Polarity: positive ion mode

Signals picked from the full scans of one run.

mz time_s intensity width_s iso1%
610.165 236 4.8e2 4 -
609.155 236 3.4e2 3 -
664.088 236 1.8e2 5 -
1275.259 236 1.5e2 3 -
643.164 236 2.2e2 5 -
757.233 238 2.3e2 2 -
291.181 238 2.0e2 4 -
422.170 238 1.9e2 3 -
595.173 239 8.6e2 3 33
581.160 240 4.3e2 7 32
337.065 240 4.1e2 5 19
652.823 241 2.6e2 3 -
245.191 242 3.6e2 2 -
245.193 243 2.8e2 4 -
565.156 244 5.3e3 4 42
727.229 244 2.0e2 3 -
730.061 245 3.7e2 3 66
1406.189 245 2.4e2 2 87
787.244 245 2.8e2 4 -
1069.131 245 2.1e2 4 -
610.273 246 1.3e2 7 -
448.107 247 2.7e2 3 -
431.109 247 1.9e2 3 -
450.117 247 1.4e3 3 -
773.202 248 2.4e2 3 44
566.165 249 3.5e3 4 24
547.155 249 5.5e2 4 -
587.147 249 1.7e2 5 -
1130.339 249 1.4e2 3 -
611.173 252 1.5e2 4 -
236.185 254 6.5e2 4 -
596.177 257 6.7e3 4 21
433.119 257 1.1e3 4 24
1242.262 257 2.5e2 4 90
1783.407 257 1.5e2 3 -
648.088 258 2.3e2 4 -
649.098 258 1.8e2 5 39
480.228 259 1.4e3 3 29
565.167 263 6.0e2 3 -
179.076 263 1.9e2 3 -
756.208 263 1.7e2 3 -
758.217 263 5.4e3 3 27
755.194 263 1.4e2 3 -
482.246 264 7.0e2 3 -
787.224 265 8.3e3 4 33
626.188 265 7.1e3 4 20
463.131 265 6.5e2 4 -
1411.391 265 1.9e2 3 -
1302.279 265 1.3e2 4 -
647.177 266 1.6e2 4 28
480.229 266 1.0e3 3 -
678.099 266 1.9e2 4 -
679.109 266 1.7e2 4 23
579.184 266 1.5e2 3 -
482.245 269 6.5e2 4 -
483.255 269 1.8e2 3 -
683.160 271 1.4e3 3 31
595.175 271 7.5e2 5 -
653.143 271 1.7e2 4 -
279.179 271 1.5e2 3 -
579.184 271 1.4e2 4 42
433.117 273 1.4e3 4 24
757.220 274 4.6e2 3 38
609.191 274 1.7e2 3 -
787.227 275 4.1e2 4 42
347.176 277 3.1e2 4 -
339.076 278 8.7e2 3 -
340.088 278 1.7e2 3 -
503.198 279 1.1e3 3 31
538.237 279 2.7e2 3 -
341.147 279 2.6e2 4 -
323.135 279 2.4e2 3 -
593.163 279 2.3e2 3 -
757.213 280 1.5e3 3 -
759.223 280 1.7e2 2 -
788.231 280 1.7e2 4 -
147.047 281 4.6e2 4 14
331.162 281 2.1e2 3 -
463.129 283 1.5e3 3 -
449.112 284 1.2e3 3 26
339.080 285 4.5e2 3 -
479.124 286 3.9e2 3 24
321.067 286 4.2e2 3 22
147.048 290 1.7e2 4 -
802.246 291 5.5e3 4 24
742.220 291 4.0e3 4 25
493.139 292 1.8e3 4 26
332.093 292 4.3e2 3 -
771.184 292 1.6e4 2 -
772.228 292 8.2e3 5 22
1542.413 292 1.7e2 4 -
793.206 292 1.6e2 5 -
824.156 293 1.5e2 3 -
825.151 293 1.4e2 3 -
656.198 294 2.4e2 4 -
385.139 294 1.6e2 4 -
655.203 295 7.6e2 3 33
671.200 299 3.7e2 4 36
347.085 299 3.0e2 4 -
569.326 300 3.7e2 4 61
594.281 301 2.6e2 14 -
639.200 302 3.9e3 3 30
609.195 303 3.8e2 3 -
655.198 303 2.1e2 4 -
347.084 305 2.5e2 3 -
509.140 305 1.8e2 3 -
577.166 305 8.6e2 4 31
625.188 306 8.1e2 4 31
741.219 307 2.2e3 4 36
317.035 308 6.4e2 4 20
787.227 308 1.8e2 4 -
801.243 309 4.6e2 4 44
771.231 310 2.1e3 4 40
209.162 313 1.6e2 3 -
353.091 314 1.0e3 3 -
354.102 314 2.1e2 4 -
859.215 315 7.8e2 3 45
493.112 317 6.4e3 2 -
492.137 317 2.5e2 5 -
331.091 317 2.1e2 5 19
985.289 318 3.6e3 3 44
494.138 318 2.6e3 5 -
214.185 318 6.3e2 3 -
331.087 318 2.0e2 6 -
522.261 318 1.8e2 5 -
495.149 318 6.4e2 5 -
1038.211 318 1.6e2 3 90
955.272 319 1.5e2 3 -
829.200 319 1.3e2 5 -
463.131 320 8.9e2 4 -
520.236 324 1.7e2 6 -
659.209 328 3.2e2 3 36
719.234 328 2.2e2 6 -
744.233 329 2.0e2 3 -
831.253 330 1.1e3 4 43
331.090 330 1.7e2 3 -
493.140 331 1.2e3 4 27
689.220 332 2.0e3 4 34
801.240 334 1.8e2 4 -
595.306 334 1.5e2 3 -
433.249 334 1.4e2 3 -
158.969 337 1.3e2 25 -
659.204 338 5.3e2 4 38
719.228 338 3.0e2 4 48
719.238 338 3.8e2 5 38
599.319 339 1.5e2 4 32
771.267 339 1.7e2 3 -
801.244 340 9.6e2 4 36
567.189 341 2.0e2 5 -
689.221 342 2.2e3 4 34
773.273 344 1.5e2 5 -
771.230 345 2.3e2 4 -
213.153 346 1.7e2 5 -
411.044 348 5.6e2 5 -
579.144 348 3.0e2 4 32
331.090 348 1.6e2 4 -
699.211 362 3.9e2 4 36
659.209 364 2.2e2 4 37
158.968 375 1.3e2 20 -
399.209 378 2.0e2 5 -
430.137 378 1.3e2 5 47
669.190 380 1.3e2 3 -
158.968 400 1.4e2 40 -
497.149 421 2.0e2 5 -
158.967 421 1.5e2 15 -
331.081 424 1.6e3 5 -
332.091 424 3.7e2 5 -
527.164 425 6.3e2 5 32
351.217 429 1.3e3 6 25
275.200 429 1.3e3 4 -
710.383 429 1.1e3 5 72
679.450 429 2.0e2 6 -
294.222 429 1.8e2 7 -
149.135 429 1.4e2 6 -
293.215 429 9.5e2 6 -
195.144 429 4.0e2 7 18
713.388 429 3.7e2 5 -
276.211 429 3.2e2 6 -
383.158 430 1.8e2 5 -
364.140 431 2.7e2 7 28
497.153 432 2.0e2 7 37
527.162 437 4.5e2 6 37
165.133 451 1.4e2 7 -
307.094 454 1.6e2 5 -
213.158 454 1.7e2 5 -
683.487 454 1.6e2 6 -
353.233 455 1.2e3 8 -
714.414 455 9.4e2 6 73
195.142 455 5.1e2 7 17
354.241 455 2.8e2 8 18
149.138 455 1.8e2 7 -
296.241 455 1.8e2 7 -
295.231 455 8.2e2 6 -
277.221 455 5.4e2 7 19
717.420 455 3.6e2 6 38
266.067 456 1.5e2 8 -
598.326 459 3.9e2 4 -
482.239 461 8.0e2 6 -
179.144 461 7.6e2 7 -
161.134 461 6.4e2 7 19
